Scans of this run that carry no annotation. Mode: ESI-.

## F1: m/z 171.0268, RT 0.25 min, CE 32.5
89.0229 100

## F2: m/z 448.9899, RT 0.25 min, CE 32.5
89.0229 13
92.9267 7
94.9235 11
116.9709 5
171.0266 9
243.0293 6
269.9913 16
305.0070 10
351.0115 100
366.9863 23

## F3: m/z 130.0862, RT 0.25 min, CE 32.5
84.0802 1
88.0388 12
130.0860 100

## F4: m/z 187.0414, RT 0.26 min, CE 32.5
79.9558 31
80.9636 8
89.0229 55
107.0487 100

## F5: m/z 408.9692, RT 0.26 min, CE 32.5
59.0122 77
78.9576 21
89.0229 58
94.9234 33
146.9815 56
227.0498 22
335.0343 91
351.0116 100
390.4179 23
408.9675 27

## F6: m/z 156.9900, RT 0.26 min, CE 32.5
59.0122 100

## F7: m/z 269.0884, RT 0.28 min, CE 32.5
59.0122 8
89.0228 100
171.0267 8
187.0063 9

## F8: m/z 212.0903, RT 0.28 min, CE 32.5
59.0123 5
79.9558 5
80.9636 5
88.0388 24
114.0547 9
130.0607 6
130.0860 100

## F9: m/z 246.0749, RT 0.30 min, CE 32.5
59.0121 5
147.0442 26
148.0427 7
164.0706 100

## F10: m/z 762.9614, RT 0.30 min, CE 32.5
59.0122 20
141.0156 100
223.0196 13
304.9407 5
305.0237 10

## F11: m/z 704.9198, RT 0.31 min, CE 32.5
59.0123 27
94.0572 5
116.9712 35
132.9450 15
141.0156 53
156.9899 10
246.9809 100
328.9836 58
344.9576 6

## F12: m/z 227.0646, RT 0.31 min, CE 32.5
59.0122 6
127.0500 11
145.0606 64
145.0970 100

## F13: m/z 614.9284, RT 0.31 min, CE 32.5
59.0123 32
116.9710 5
141.0156 100
156.9898 6
222.9362 4
223.0196 8

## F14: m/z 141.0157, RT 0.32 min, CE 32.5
59.0122 100

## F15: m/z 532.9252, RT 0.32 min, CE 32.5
59.0123 57
116.9711 10
141.0156 100
156.9897 20

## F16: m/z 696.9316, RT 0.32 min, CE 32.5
59.0123 23
141.0156 100
222.9365 5
223.0193 10

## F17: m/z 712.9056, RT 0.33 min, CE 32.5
59.0122 27
116.9712 5
141.0156 100
156.9893 8
222.9364 6
223.0188 10
238.9935 4
320.9142 5

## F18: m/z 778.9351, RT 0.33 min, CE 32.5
59.0123 21
141.0156 100
222.9362 5
223.0195 13
304.9395 6
305.0231 9

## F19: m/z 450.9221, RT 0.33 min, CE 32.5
59.0123 100
116.9712 15
141.0155 4
156.9898 69

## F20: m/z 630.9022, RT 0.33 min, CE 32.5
59.0123 51
116.9711 8
141.0156 100
156.9898 35
238.9103 10
238.9944 4

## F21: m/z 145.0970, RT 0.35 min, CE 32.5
59.0123 2
74.0231 2
84.0437 6
101.0702 3
109.0391 5
118.0397 4
125.0344 3
127.0500 14
128.0341 6
145.0970 100

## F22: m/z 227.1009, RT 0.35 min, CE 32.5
127.0500 6
145.0606 30
145.0970 100

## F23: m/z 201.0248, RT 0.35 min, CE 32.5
59.0123 100
78.9575 11
103.0385 5
118.9680 14
157.0346 7
201.0249 25

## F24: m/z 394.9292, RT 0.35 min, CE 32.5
59.0123 20
116.9710 100
141.0156 19

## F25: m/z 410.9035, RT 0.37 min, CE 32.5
59.0122 28
75.9700 7
116.8773 7
116.9712 100
131.0821 8
132.9449 17
141.0159 21
156.9898 8
167.1741 7

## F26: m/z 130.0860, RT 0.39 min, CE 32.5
59.0121 1
65.0129 2
88.0387 5
89.0127 1
130.0859 100

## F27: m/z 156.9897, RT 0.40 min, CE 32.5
59.0123 100

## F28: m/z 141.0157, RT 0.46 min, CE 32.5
59.0122 100

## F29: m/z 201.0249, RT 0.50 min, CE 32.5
59.0123 100
157.0347 7
201.0249 23

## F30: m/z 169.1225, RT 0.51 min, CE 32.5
59.0123 5
96.9682 10
131.9449 3
160.1412 3
169.1224 100

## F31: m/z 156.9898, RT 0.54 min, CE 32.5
59.0123 100

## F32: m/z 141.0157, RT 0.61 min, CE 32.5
59.0123 100

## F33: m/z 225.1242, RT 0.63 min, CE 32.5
182.1175 32
225.1240 100

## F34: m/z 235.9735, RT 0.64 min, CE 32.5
59.0123 100
191.9831 7
208.9508 6

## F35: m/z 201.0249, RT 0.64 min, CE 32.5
59.0123 100
157.0346 10
159.0141 4
201.0247 21

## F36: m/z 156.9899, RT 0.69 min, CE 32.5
59.0122 100

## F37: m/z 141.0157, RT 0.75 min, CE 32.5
59.0122 100

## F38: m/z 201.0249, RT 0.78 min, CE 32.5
59.0123 100
157.0346 8
201.0249 21

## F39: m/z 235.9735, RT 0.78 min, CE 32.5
59.0123 100
191.9832 8
208.9505 5

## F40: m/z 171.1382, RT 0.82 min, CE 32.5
55.0570 1
89.0228 6
95.0602 2
111.0804 4
127.1113 2
140.0658 2
144.0552 3
152.8169 2
153.0908 5
171.1380 100

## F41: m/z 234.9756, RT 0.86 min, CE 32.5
59.0123 100
207.9519 9

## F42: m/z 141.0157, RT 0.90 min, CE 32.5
59.0123 100

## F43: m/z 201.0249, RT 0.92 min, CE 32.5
59.0122 100
157.0349 8
201.0249 21

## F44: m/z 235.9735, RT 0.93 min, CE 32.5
59.0122 100
191.9832 7
208.9498 5

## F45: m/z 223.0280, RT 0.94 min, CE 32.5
54.9603 2
59.0122 35
74.9891 4
92.9996 3
223.0278 100

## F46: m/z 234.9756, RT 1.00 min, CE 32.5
59.0123 100
207.9520 7

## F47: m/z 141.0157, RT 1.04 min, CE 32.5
59.0123 100

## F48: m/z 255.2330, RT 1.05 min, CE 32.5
59.0122 1
255.2327 100

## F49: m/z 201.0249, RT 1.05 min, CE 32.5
59.0123 100
157.0346 9
201.0246 19

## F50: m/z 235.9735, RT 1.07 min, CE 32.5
59.0122 100
191.9826 10

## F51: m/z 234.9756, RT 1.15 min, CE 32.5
59.0123 100
207.9516 7

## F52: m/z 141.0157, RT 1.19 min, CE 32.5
59.0123 100

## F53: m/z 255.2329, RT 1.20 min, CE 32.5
255.1924 2
255.2048 2
255.2327 100

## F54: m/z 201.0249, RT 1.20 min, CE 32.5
59.0123 100
157.0344 8
201.0248 20

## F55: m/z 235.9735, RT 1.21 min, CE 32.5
59.0122 100
191.9829 8

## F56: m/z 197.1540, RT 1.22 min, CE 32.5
54.0139 3
59.0121 9
59.9355 2
154.0883 3
197.1538 100

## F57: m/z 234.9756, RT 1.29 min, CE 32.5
59.0122 100
148.9381 6
207.9512 8

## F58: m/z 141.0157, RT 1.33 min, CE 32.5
59.0123 100

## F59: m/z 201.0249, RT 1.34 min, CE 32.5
59.0122 100
157.0346 8
201.0246 21

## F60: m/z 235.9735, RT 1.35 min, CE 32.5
59.0123 100
191.9829 6

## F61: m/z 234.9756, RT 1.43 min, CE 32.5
59.0123 100
207.9514 7

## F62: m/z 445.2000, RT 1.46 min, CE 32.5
59.0122 100
355.1675 19
385.1792 9

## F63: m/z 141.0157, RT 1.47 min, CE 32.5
59.0123 100

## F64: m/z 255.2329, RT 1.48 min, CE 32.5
91.5667 1
255.2328 100

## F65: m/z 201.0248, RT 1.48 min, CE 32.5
59.0123 100
157.0347 10
159.0140 4
201.0250 21

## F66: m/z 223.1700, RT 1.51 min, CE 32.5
59.0122 25
63.9376 2
134.8481 2
141.0156 2
163.0604 3
205.1589 6
223.1697 100

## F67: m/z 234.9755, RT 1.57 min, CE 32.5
59.0122 100
207.9518 6

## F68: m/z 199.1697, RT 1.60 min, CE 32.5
199.1321 1
199.1385 1
199.1696 100

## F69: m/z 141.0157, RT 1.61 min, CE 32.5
59.0122 100

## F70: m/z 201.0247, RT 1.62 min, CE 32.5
59.0123 100
157.0345 8
201.0247 21

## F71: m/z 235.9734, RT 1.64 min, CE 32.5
59.0122 100
191.9826 7

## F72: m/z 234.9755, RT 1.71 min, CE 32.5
59.0123 100
148.9375 4
207.9512 5

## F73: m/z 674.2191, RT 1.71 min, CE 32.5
66.9084 5
511.1586 48
525.1693 8
526.1846 16
570.1724 26
602.1625 100

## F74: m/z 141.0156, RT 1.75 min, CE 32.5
59.0122 100

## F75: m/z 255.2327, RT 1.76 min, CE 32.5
123.8722 1
255.2327 100

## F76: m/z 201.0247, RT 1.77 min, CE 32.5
59.0123 100
157.0345 10
201.0247 22

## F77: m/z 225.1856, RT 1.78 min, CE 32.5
59.0123 1
68.0828 1
182.1176 12
225.1855 100

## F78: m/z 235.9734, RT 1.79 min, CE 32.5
59.0123 100
191.9827 9
208.9496 5

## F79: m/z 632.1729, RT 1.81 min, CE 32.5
156.8940 15
214.1042 13
340.7197 17
441.1519 12
511.1583 62
522.5753 14
526.1782 19
570.1746 32
586.3754 14
602.1616 100

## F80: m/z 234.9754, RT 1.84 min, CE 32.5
59.0123 100
148.9375 4
207.9514 9

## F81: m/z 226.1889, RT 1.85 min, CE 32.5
59.0122 5
61.9069 2
226.1889 100

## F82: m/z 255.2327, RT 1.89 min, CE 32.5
186.8127 1
247.2996 1
255.2327 100

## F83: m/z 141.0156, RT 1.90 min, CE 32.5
59.0122 100

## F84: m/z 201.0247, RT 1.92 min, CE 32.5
59.0122 100
157.0346 7
201.0246 26

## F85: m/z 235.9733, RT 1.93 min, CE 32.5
59.0122 100
191.9828 8
208.9496 6

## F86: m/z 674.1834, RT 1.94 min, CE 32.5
98.0129 7
200.8371 8
354.7696 7
511.1594 40
570.1765 33
602.1621 100

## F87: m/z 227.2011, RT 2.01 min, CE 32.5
107.0492 3
227.2012 100

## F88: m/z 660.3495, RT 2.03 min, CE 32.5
59.0123 100
111.0158 8
141.0155 90
224.0676 8
279.2328 9
353.2324 8
382.1478 8

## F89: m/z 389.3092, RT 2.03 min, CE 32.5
59.0123 100

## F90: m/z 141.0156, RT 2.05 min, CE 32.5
59.0122 100

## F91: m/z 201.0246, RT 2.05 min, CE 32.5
59.0123 100
87.0073 4
157.0344 9
201.0249 23

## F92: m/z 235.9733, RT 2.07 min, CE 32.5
59.0123 100
191.9836 9

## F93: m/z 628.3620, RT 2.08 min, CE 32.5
59.0122 32
78.9572 17
126.0522 11
224.0688 18
242.0798 11
306.8106 12
325.1026 10
329.2484 100
554.3228 27
613.6487 13

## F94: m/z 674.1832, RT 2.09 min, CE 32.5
75.0284 11
86.0490 13
223.1452 12
511.1581 35
526.1744 16
570.1727 22
602.1633 100

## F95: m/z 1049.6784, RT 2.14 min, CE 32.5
224.0688 8
255.2327 100
480.3093 68

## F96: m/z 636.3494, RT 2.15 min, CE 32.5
59.0122 100
141.0156 87
255.2323 6

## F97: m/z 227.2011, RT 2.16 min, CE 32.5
149.8976 1
227.2011 100

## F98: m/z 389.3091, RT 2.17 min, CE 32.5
59.0123 100

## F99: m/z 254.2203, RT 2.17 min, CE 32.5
254.2205 100

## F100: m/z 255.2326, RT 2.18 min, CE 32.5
255.2329 100

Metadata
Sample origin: Homo sapiens
Acquired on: Thermo Q Exactive Orbitrap
Study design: Untargeted lipidomics of whole blood from patients with maple syrup urine disease (MSUD), MSUD patients after liver transplantation, and healthy controls. The study asks how blood lipid profiles differ between these groups.
Sample: clinical group: healthy control; method: reversed-phase C18, negative mode; material: whole blood; extract: methanol; sample source: Whole blood
Dataset: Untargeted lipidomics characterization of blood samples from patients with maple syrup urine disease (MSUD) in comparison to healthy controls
